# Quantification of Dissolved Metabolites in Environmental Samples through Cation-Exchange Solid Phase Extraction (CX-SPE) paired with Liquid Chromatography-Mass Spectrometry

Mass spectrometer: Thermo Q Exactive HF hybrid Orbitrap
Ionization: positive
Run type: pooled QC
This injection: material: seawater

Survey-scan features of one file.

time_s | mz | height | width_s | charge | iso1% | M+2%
598 | 106.053 | 5.6e4 | 41 | - | - | -
598 | 108.081 | 2.1e4 | 42 | - | - | -
598 | 126.078 | 2.1e4 | 109 | - | - | -
598 | 181.109 | 1.9e4 | 8 | - | - | -
598 | 149.060 | 1.9e4 | 11 | - | - | -
598 | 251.224 | 1.9e4 | 33 | - | - | -
598 | 137.108 | 1.6e4 | 17 | - | - | -
599 | 133.063 | 1.9e4 | 6 | - | - | -
599 | 108.056 | 1.8e4 | 24 | - | - | -
599 | 141.984 | 1.5e4 | 9 | - | - | -
600 | 163.110 | 3.1e4 | 10 | - | - | -
600 | 403.595 | 2.0e4 | 32 | - | - | -
600 | 233.916 | 1.9e4 | 50 | - | - | -
600 | 336.148 | 1.6e4 | 8 | - | - | -
600 | 285.182 | 1.5e4 | 13 | - | - | -
601 | 130.098 | 3.0e4 | 7 | - | - | -
601 | 114.103 | 2.7e4 | 11 | - | - | -
601 | 137.083 | 2.7e4 | 14 | - | - | -
601 | 170.093 | 2.4e4 | 32 | - | - | -
601 | 226.108 | 2.0e4 | 6 | - | - | -
601 | 416.374 | 1.7e4 | 16 | - | - | -
601 | 120.081 | 1.5e4 | 10 | - | - | -
601 | 179.093 | 1.4e4 | 10 | - | - | -
602 | 456.028 | 5.9e4 | 127 | - | - | -
602 | 439.212 | 4.1e4 | 20 | - | - | -
602 | 136.047 | 3.9e4 | 10 | - | - | -
602 | 353.208 | 2.0e4 | 16 | - | - | -
602 | 128.071 | 1.9e4 | 14 | - | - | -
602 | 140.071 | 1.7e4 | 11 | - | - | -
602 | 105.034 | 1.7e4 | 9 | - | - | -
602 | 86.072 | 1.7e4 | 12 | - | - | -
602 | 105.045 | 9.0e4 | 25 | - | - | -
602 | 102.067 | 4.6e4 | 11 | - | - | -
602 | 394.235 | 2.6e4 | 63 | - | - | -
602 | 836.150 | 2.1e4 | 15 | - | - | -
602 | 262.144 | 1.5e4 | 9 | - | - | -
603 | 160.134 | 6.1e4 | 10 | - | - | -
603 | 370.963 | 2.4e4 | 79 | - | - | -
603 | 139.098 | 1.9e4 | 29 | - | - | -
603 | 63.027 | 1.9e4 | 6 | - | - | -
604 | 106.053 | 5.2e4 | 13 | - | - | -
604 | 150.092 | 2.1e4 | 41 | - | - | -
604 | 134.072 | 1.9e4 | 35 | - | - | -
604 | 167.093 | 1.9e4 | 32 | - | - | -
605 | 121.029 | 2.6e4 | 110 | - | - | -
605 | 87.045 | 2.5e4 | 23 | - | - | -
605 | 224.129 | 1.5e4 | 13 | - | - | -
606 | 142.123 | 2.3e4 | 143 | - | - | -
606 | 302.306 | 1.9e4 | 12 | - | - | -
606 | 210.113 | 1.9e4 | 15 | - | - | -
606 | 198.149 | 1.7e4 | 7 | - | - | -
607 | 128.057 | 1.9e4 | 13 | - | - | -
607 | 149.014 | 1.7e4 | 11 | - | - | -
608 | 133.063 | 2.6e4 | 17 | - | - | -
608 | 195.114 | 1.9e4 | 18 | - | - | -
608 | 448.692 | 1.8e4 | 8 | - | - | -
608 | 229.200 | 1.7e4 | 13 | - | - | -
608 | 185.129 | 1.7e4 | 15 | - | - | -
608 | 533.443 | 1.6e4 | 8 | - | - | -
608 | 244.119 | 1.6e4 | 27 | - | - | -
608 | 132.056 | 1.6e4 | 6 | - | - | -
608 | 216.067 | 1.4e4 | 7 | - | - | -
609 | 110.080 | 1.7e4 | 30 | - | - | -
610 | 140.057 | 2.1e4 | 21 | - | - | -
610 | 293.064 | 1.9e4 | 8 | - | - | -
610 | 121.076 | 1.8e4 | 25 | - | - | -
610 | 371.093 | 1.6e4 | 13 | - | - | -
610 | 411.261 | 1.5e4 | 9 | - | - | -
611 | 129.066 | 9.4e4 | 129 | - | - | -
611 | 488.178 | 5.7e4 | 11 | - | - | -
611 | 102.056 | 3.4e4 | 21 | - | - | -
611 | 487.080 | 2.1e4 | 7 | - | - | -
611 | 220.134 | 2.0e4 | 11 | - | - | -
611 | 180.160 | 2.0e4 | 33 | - | - | -
611 | 251.992 | 1.8e4 | 126 | - | - | -
611 | 93.035 | 1.6e4 | 18 | - | - | -
611 | 456.157 | 1.6e4 | 12 | - | - | -
612 | 431.015 | 6.3e4 | 144 | - | - | -
612 | 275.992 | 3.4e4 | 9 | - | - | -
612 | 272.135 | 2.8e4 | 12 | - | - | -
612 | 230.150 | 2.3e4 | 14 | - | - | -
612 | 170.118 | 2.0e4 | 136 | - | - | -
612 | 217.108 | 1.8e4 | 48 | - | - | -
613 | 346.010 | 1.7e4 | 8 | - | - | -
613 | 587.249 | 1.7e4 | 7 | - | - | -
613 | 153.103 | 1.6e4 | 28 | - | - | -
614 | 120.056 | 2.5e4 | 28 | - | - | -
614 | 136.076 | 1.8e4 | 123 | - | - | -
615 | 112.062 | 2.8e4 | 20 | - | - | -
615 | 166.087 | 1.9e4 | 27 | - | - | -
615 | 722.511 | 1.9e4 | 126 | - | - | -
615 | 106.066 | 1.4e4 | 8 | - | - | -
617 | 106.053 | 4.9e4 | 12 | - | - | -
617 | 115.095 | 1.9e4 | 17 | - | - | -
618 | 64.017 | 1.1e5 | 363 | - | - | -
619 | 227.053 | 1.0e5 | 8 | - | - | -
619 | 257.153 | 4.7e4 | 20 | - | - | -
619 | 336.327 | 2.1e4 | 15 | - | - | -
619 | 532.722 | 1.9e4 | 13 | - | - | -
619 | 149.060 | 1.7e4 | 34 | - | - | -
619 | 186.222 | 1.6e4 | 15 | - | - | -
619 | 120.081 | 1.6e4 | 15 | - | - | -
619 | 227.139 | 1.6e4 | 15 | - | - | -
619 | 91.042 | 1.5e4 | 12 | - | - | -
619 | 272.152 | 1.4e4 | 14 | - | - | -
620 | 346.055 | 9.5e4 | 10 | - | - | -
620 | 193.095 | 4.5e4 | 118 | - | - | -
620 | 296.053 | 2.6e4 | 11 | - | - | -
620 | 181.098 | 2.4e4 | 21 | - | - | -
620 | 561.083 | 1.6e4 | 34 | - | - | -
620 | 281.150 | 1.5e4 | 9 | - | - | -
620 | 368.037 | 1.4e4 | 10 | - | - | -
620 | 613.247 | 1.4e4 | 9 | - | - | -
622 | 416.374 | 1.6e4 | 12 | - | - | -
622 | 112.040 | 1.6e4 | 7 | - | - | -
622 | 217.090 | 1.4e4 | 8 | - | - | -
622 | 96.058 | 1.4e4 | 36 | - | - | -
622 | 174.011 | 3.9e4 | 12 | - | - | -
622 | 385.100 | 2.6e4 | 11 | - | - | -
622 | 353.208 | 1.8e4 | 43 | - | - | -
623 | 152.029 | 2.8e4 | 11 | - | - | -
623 | 129.041 | 2.1e4 | 8 | - | - | -
624 | 824.150 | 2.2e4 | 15 | - | - | -
624 | 369.102 | 1.9e4 | 11 | - | - | -
624 | 150.113 | 1.7e4 | 13 | - | - | -
624 | 302.306 | 1.6e4 | 15 | - | - | -
625 | 269.035 | 1.9e4 | 37 | - | - | -
625 | 175.098 | 1.8e4 | 14 | - | - | -
625 | 536.167 | 1.6e4 | 9 | - | - | -
625 | 151.050 | 1.6e4 | 11 | - | - | -
625 | 110.080 | 1.5e4 | 12 | - | - | -
626 | 229.200 | 2.1e4 | 9 | - | - | -
626 | 371.093 | 1.8e4 | 15 | - | - | -
626 | 156.102 | 1.8e4 | 22 | - | - | -
626 | 353.043 | 1.8e4 | 7 | - | - | -
626 | 226.108 | 1.6e4 | 8 | - | - | -
627 | 273.148 | 1.8e4 | 11 | - | - | -
627 | 188.129 | 1.8e4 | 25 | - | - | -
627 | 141.066 | 1.6e4 | 39 | - | - | -
628 | 106.053 | 5.0e4 | 112 | - | - | -
628 | 161.092 | 3.8e4 | 9 | - | - | -
628 | 576.194 | 1.8e4 | 27 | - | - | -
628 | 244.134 | 1.5e4 | 8 | - | - | -
629 | 175.108 | 1.8e4 | 22 | - | - | -
629 | 292.015 | 1.4e4 | 25 | - | - | -
631 | 202.069 | 9.0e4 | 15 | - | - | -
632 | 412.390 | 9.8e4 | 6 | - | - | -
632 | 180.087 | 9.7e4 | 16 | - | - | -
632 | 252.108 | 8.3e4 | 20 | - | - | -
632 | 336.327 | 3.2e4 | 38 | - | - | -
632 | 109.102 | 2.1e4 | 112 | - | - | -
632 | 315.301 | 2.0e4 | 37 | - | - | -
632 | 126.055 | 1.9e4 | 40 | - | - | -
632 | 144.066 | 1.6e4 | 7 | - | - | -
632 | 170.093 | 1.5e4 | 10 | - | - | -
632 | 245.096 | 1.5e4 | 12 | - | - | -
633 | 162.076 | 1.1e5 | 16 | - | - | -
633 | 105.045 | 7.6e4 | 18 | - | - | -
633 | 162.103 | 1.7e4 | 60 | - | - | -
633 | 105.034 | 1.6e4 | 10 | - | - | -
634 | 447.692 | 8.8e4 | 64 | - | - | -
634 | 533.444 | 2.3e4 | 84 | - | - | -
634 | 397.399 | 1.7e4 | 44 | - | - | -
634 | 141.102 | 1.6e4 | 25 | - | - | -
634 | 131.118 | 1.5e4 | 25 | - | - | -
636 | 158.118 | 1.5e4 | 7 | - | - | -
636 | 226.054 | 1.5e4 | 26 | - | - | -
636 | 401.124 | 1.4e4 | 11 | - | - | -
637 | 298.177 | 1.7e4 | 26 | - | - | -
637 | 154.087 | 1.6e4 | 12 | - | - | -
637 | 170.129 | 1.4e4 | 16 | - | - | -
638 | 448.194 | 4.4e4 | 38 | - | - | -
638 | 103.095 | 1.7e4 | 111 | - | - | -
638 | 131.163 | 1.6e4 | 158 | - | - | -
639 | 213.095 | 9.5e4 | 16 | - | - | -
639 | 397.975 | 1.7e4 | 21 | - | - | -
639 | 525.106 | 1.6e4 | 55 | - | - | -
639 | 420.121 | 1.5e4 | 16 | - | - | -
640 | 475.706 | 3.4e4 | 23 | 2 | 46 | -
640 | 361.604 | 2.0e4 | 18 | - | - | -
640 | 666.133 | 1.9e4 | 15 | - | - | -
640 | 220.064 | 1.7e4 | 7 | - | - | -
640 | 227.289 | 1.7e4 | 11 | - | - | -
640 | 153.077 | 1.7e4 | 39 | - | - | -
640 | 470.207 | 1.7e4 | 13 | - | - | -
640 | 504.125 | 1.5e4 | 9 | - | - | -
640 | 157.170 | 1.5e4 | 27 | - | - | -
640 | 139.098 | 1.5e4 | 44 | - | - | -
640 | 198.186 | 1.4e4 | 22 | - | - | -
641 | 164.007 | 9.2e4 | 719 | - | - | -
641 | 163.123 | 1.5e4 | 6 | - | - | -
641 | 169.098 | 1.4e4 | 58 | - | - | -
642 | 405.200 | 1.2e5 | 164 | - | - | -
642 | 167.093 | 1.7e4 | 71 | - | - | -
642 | 285.182 | 1.6e4 | 13 | - | - | -
642 | 536.167 | 1.4e4 | 11 | - | - | -
642 | 151.051 | 1.4e4 | 6 | - | - | -
643 | 178.058 | 2.9e4 | 183 | - | - | -
643 | 398.001 | 2.0e4 | 27 | - | - | -
643 | 380.174 | 1.9e4 | 16 | - | - | -
643 | 167.107 | 1.6e4 | 99 | - | - | -
644 | 252.145 | 6.4e4 | 96 | - | - | -
644 | 61.042 | 1.7e4 | 23 | - | - | -
645 | 105.045 | 7.3e4 | 5 | - | - | -
645 | 314.018 | 4.6e4 | 187 | - | - | -
645 | 448.693 | 2.0e4 | 46 | - | - | -
645 | 292.015 | 1.6e4 | 26 | - | - | -
645 | 153.103 | 1.6e4 | 16 | - | - | -
645 | 111.075 | 1.5e4 | 15 | - | - | -
645 | 335.159 | 1.4e4 | 8 | - | - | -
646 | 290.135 | 1.1e5 | 18 | - | - | -
646 | 416.374 | 2.1e4 | 37 | - | - | -
646 | 157.080 | 1.9e4 | 35 | - | - | -
646 | 316.015 | 1.9e4 | 67 | - | - | -
646 | 110.080 | 1.8e4 | 17 | - | - | -
646 | 374.029 | 1.6e4 | 51 | - | - | -
646 | 139.076 | 1.5e4 | 12 | - | - | -
646 | 120.056 | 1.5e4 | 29 | - | - | -
647 | 111.069 | 5.2e4 | 25 | - | - | -
647 | 430.024 | 2.7e4 | 91 | - | - | -
647 | 312.117 | 2.2e4 | 20 | - | - | -
647 | 316.189 | 1.9e4 | 118 | - | - | -
647 | 115.051 | 1.7e4 | 48 | - | - | -
647 | 157.134 | 1.7e4 | 40 | - | - | -
648 | 189.020 | 2.7e4 | 126 | - | - | -
648 | 198.149 | 1.7e4 | 83 | - | - | -
648 | 355.935 | 1.7e4 | 10 | - | - | -
649 | 269.035 | 1.6e4 | 47 | - | - | -
649 | 149.060 | 1.6e4 | 16 | - | - | -
649 | 421.174 | 1.5e4 | 17 | - | - | -
649 | 413.267 | 1.5e4 | 32 | - | - | -
651 | 98.985 | 1.7e4 | 88 | - | - | -
651 | 149.014 | 1.4e4 | 11 | - | - | -
653 | 241.030 | 2.6e4 | 22 | - | - | -
653 | 158.097 | 1.4e4 | 41 | - | - | -
655 | 133.061 | 4.9e4 | 12 | - | - | -
655 | 233.916 | 1.5e4 | 19 | - | - | -
656 | 587.751 | 1.8e4 | 19 | - | - | -
656 | 219.048 | 1.8e4 | 126 | - | - | -
656 | 114.055 | 1.5e4 | 30 | - | - | -
658 | 133.064 | 2.1e4 | 48 | - | - | -
658 | 336.862 | 1.5e4 | 16 | - | - | -
658 | 302.306 | 1.4e4 | 12 | - | - | -
659 | 150.092 | 1.9e4 | 97 | - | - | -
659 | 434.039 | 1.7e4 | 8 | - | - | -
659 | 128.071 | 1.7e4 | 37 | - | - | -
659 | 239.150 | 1.6e4 | 42 | - | - | -
659 | 186.913 | 1.5e4 | 8 | - | - | -
659 | 208.935 | 1.4e4 | 12 | - | - | -
660 | 84.082 | 1.5e4 | 21 | - | - | -
660 | 135.056 | 1.5e4 | 13 | - | - | -
660 | 175.108 | 1.4e4 | 16 | - | - | -
661 | 188.129 | 1.6e4 | 24 | - | - | -
662 | 105.045 | 7.9e4 | 37 | - | - | -
663 | 140.071 | 1.5e4 | 26 | - | - | -
663 | 371.093 | 1.4e4 | 22 | - | - | -
664 | 140.057 | 2.2e4 | 96 | - | - | -
665 | 91.042 | 1.7e4 | 21 | - | - | -
665 | 149.014 | 1.4e4 | 7 | - | - | -
666 | 117.055 | 3.1e4 | 12 | - | - | -
666 | 217.108 | 1.6e4 | 13 | - | - | -
666 | 411.261 | 1.4e4 | 12 | - | - | -
667 | 810.135 | 6.7e4 | 16 | 1 | 27 | -
667 | 263.070 | 2.5e4 | 14 | - | - | -
667 | 340.042 | 2.2e4 | 118 | - | - | -
667 | 355.935 | 1.6e4 | 36 | - | - | -
667 | 276.896 | 1.6e4 | 27 | - | - | -
667 | 149.060 | 1.5e4 | 68 | - | - | -
667 | 89.080 | 1.4e4 | 6 | - | - | -
668 | 137.108 | 1.8e4 | 15 | - | - | -
668 | 108.056 | 1.5e4 | 19 | - | - | -
669 | 151.051 | 2.3e4 | 23 | - | - | -
669 | 108.081 | 1.8e4 | 103 | - | - | -
669 | 140.107 | 1.5e4 | 36 | - | - | -
670 | 150.113 | 1.5e4 | 57 | - | - | -
671 | 84.045 | 4.6e4 | 25 | - | - | -
671 | 169.059 | 3.1e4 | 19 | - | - | -
671 | 345.079 | 2.4e4 | 15 | - | - | -
671 | 155.043 | 2.2e4 | 14 | - | - | -
671 | 202.180 | 1.7e4 | 60 | - | - | -
671 | 279.903 | 1.6e4 | 17 | - | - | -
672 | 120.066 | 1.1e5 | 23 | - | - | -
672 | 164.107 | 1.8e4 | 63 | - | - | -
672 | 226.905 | 1.5e4 | 8 | - | - | -
673 | 129.957 | 1.5e4 | 15 | - | - | -
673 | 198.060 | 1.4e4 | 6 | - | - | -
675 | 174.088 | 2.8e4 | 58 | - | - | -
675 | 84.081 | 1.6e4 | 42 | - | - | -
676 | 133.074 | 2.0e4 | 9 | - | - | -
676 | 338.871 | 1.7e4 | 23 | - | - | -
676 | 229.200 | 1.5e4 | 77 | - | - | -
676 | 464.994 | 1.5e4 | 11 | - | - | -
676 | 202.934 | 1.4e4 | 11 | - | - | -
677 | 280.092 | 3.2e4 | 11 | - | - | -
677 | 114.067 | 2.4e4 | 20 | - | - | -
677 | 292.015 | 1.6e4 | 13 | - | - | -
678 | 214.100 | 8.6e4 | 10 | - | - | -
678 | 230.096 | 7.2e4 | 11 | - | - | -
678 | 132.066 | 2.0e4 | 8 | - | - | -
678 | 319.055 | 1.6e4 | 7 | - | - | -
678 | 151.051 | 1.5e4 | 26 | - | - | -
679 | 664.117 | 1.8e4 | 15 | - | - | -
679 | 67.030 | 1.4e4 | 13 | - | - | -
680 | 854.159 | 1.6e4 | 11 | - | - | -
681 | 188.129 | 1.5e4 | 30 | - | - | -
681 | 353.208 | 1.5e4 | 24 | - | - | -
681 | 250.178 | 1.5e4 | 20 | - | - | -
682 | 216.096 | 1.9e4 | 25 | - | - | -
682 | 336.862 | 1.7e4 | 7 | - | - | -
682 | 416.374 | 1.6e4 | 57 | - | - | -
682 | 397.399 | 1.5e4 | 19 | - | - | -
682 | 141.139 | 1.4e4 | 10 | - | - | -
683 | 615.262 | 1.6e4 | 72 | - | - | -
684 | 120.081 | 1.4e4 | 30 | - | - | -
684 | 209.013 | 1.4e4 | 41 | - | - | -
685 | 134.072 | 1.4e4 | 24 | - | - | -
686 | 127.106 | 1.4e4 | 7 | - | - | -
686 | 105.034 | 1.4e4 | 9 | - | - | -
686 | 135.056 | 1.4e4 | 45 | - | - | -
689 | 88.040 | 1.9e4 | 23 | - | - | -
690 | 348.071 | 3.4e4 | 24 | - | - | -
690 | 355.061 | 1.4e4 | 10 | - | - | -
691 | 86.072 | 1.6e4 | 52 | - | - | -
691 | 153.077 | 1.6e4 | 40 | - | - | -
694 | 227.114 | 1.2e5 | 16 | - | - | -
694 | 397.020 | 5.5e4 | 21 | - | - | -
694 | 133.064 | 2.1e4 | 23 | - | - | -
694 | 419.002 | 2.1e4 | 16 | - | - | -
694 | 112.040 | 2.0e4 | 96 | - | - | -
694 | 152.071 | 1.4e4 | 35 | - | - | -
695 | 179.065 | 3.5e4 | 43 | - | - | -
695 | 141.047 | 2.4e4 | 22 | - | - | -
695 | 150.014 | 2.4e4 | 14 | - | - | -
695 | 453.016 | 2.2e4 | 22 | - | - | -
695 | 249.096 | 2.2e4 | 15 | - | - | -
695 | 431.033 | 2.1e4 | 20 | - | - | -
695 | 564.144 | 1.8e4 | 13 | - | - | -
695 | 210.998 | 1.8e4 | 20 | - | - | -
695 | 352.260 | 1.4e4 | 24 | - | - | -
697 | 291.069 | 2.3e4 | 72 | - | - | -
697 | 352.059 | 2.2e4 | 21 | - | - | -
697 | 474.998 | 1.9e4 | 19 | - | - | -
697 | 245.114 | 1.5e4 | 17 | - | - | -
697 | 239.149 | 1.4e4 | 15 | - | - | -
698 | 146.093 | 1.1e5 | 11 | - | - | -
698 | 106.050 | 8.0e4 | 25 | - | - | -
698 | 140.035 | 2.5e4 | 116 | - | - | -
698 | 247.048 | 1.5e4 | 29 | - | - | -
699 | 126.970 | 2.1e4 | 74 | - | - | -
699 | 236.082 | 1.8e4 | 37 | - | - | -
699 | 162.103 | 1.6e4 | 26 | - | - | -
699 | 75.094 | 1.5e4 | 21 | - | - | -
699 | 346.010 | 1.4e4 | 14 | - | - | -
703 | 217.089 | 1.4e4 | 9 | - | - | -
704 | 105.045 | 7.4e4 | 46 | - | - | -
704 | 355.075 | 2.5e4 | 26 | - | - | -
704 | 241.030 | 2.1e4 | 64 | - | - | -
705 | 266.173 | 1.6e4 | 25 | - | - | -
707 | 103.051 | 2.6e4 | 14 | - | - | -
710 | 87.045 | 6.6e4 | 11 | - | - | -
710 | 587.250 | 4.1e4 | 76 | - | - | -
710 | 140.107 | 1.5e4 | 43 | - | - | -
710 | 242.223 | 1.5e4 | 45 | - | - | -
711 | 360.151 | 5.7e4 | 18 | - | - | -
711 | 76.040 | 4.4e4 | 15 | - | - | -
711 | 536.166 | 1.6e4 | 23 | - | - | -
711 | 316.015 | 1.5e4 | 37 | - | - | -
711 | 188.129 | 1.5e4 | 6 | - | - | -
713 | 245.079 | 3.8e4 | 188 | - | - | -
713 | 212.053 | 2.7e4 | 11 | - | - | -
713 | 217.082 | 1.5e4 | 15 | - | - | -
713 | 387.088 | 1.4e4 | 4 | - | - | -
714 | 84.045 | 4.4e4 | 16 | - | - | -
714 | 140.038 | 4.3e4 | 19 | - | - | -
714 | 356.881 | 3.2e4 | 59 | - | - | -
714 | 396.917 | 2.2e4 | 130 | - | - | -
714 | 154.017 | 1.5e4 | 7 | - | - | -
714 | 139.076 | 1.4e4 | 21 | - | - | -
714 | 101.116 | 1.4e4 | 34 | - | - | -
715 | 296.919 | 2.0e4 | 46 | - | - | -
715 | 224.100 | 1.9e4 | 114 | - | - | -
715 | 189.114 | 1.4e4 | 16 | - | - | -
716 | 130.050 | 5.2e4 | 15 | - | - | -
716 | 190.072 | 4.2e4 | 13 | - | - | -
719 | 378.863 | 2.6e4 | 32 | - | - | -
719 | 155.155 | 2.5e4 | 28 | - | - | -
719 | 192.025 | 2.0e4 | 15 | - | - | -
719 | 402.884 | 1.5e4 | 42 | - | - | -
720 | 338.871 | 1.9e4 | 23 | - | - | -
720 | 304.900 | 1.6e4 | 38 | - | - | -
720 | 280.901 | 1.5e4 | 16 | - | - | -
720 | 317.998 | 1.5e4 | 56 | - | - | -
721 | 212.212 | 1.5e4 | 12 | - | - | -
722 | 141.139 | 1.5e4 | 39 | - | - | -
723 | 397.399 | 1.6e4 | 34 | - | - | -
723 | 209.013 | 1.6e4 | 28 | - | - | -
724 | 158.097 | 1.4e4 | 9 | - | - | -
725 | 240.919 | 3.4e4 | 77 | - | - | -
725 | 399.892 | 1.7e4 | 59 | - | - | -
726 | 400.888 | 5.4e4 | 223 | - | - | -
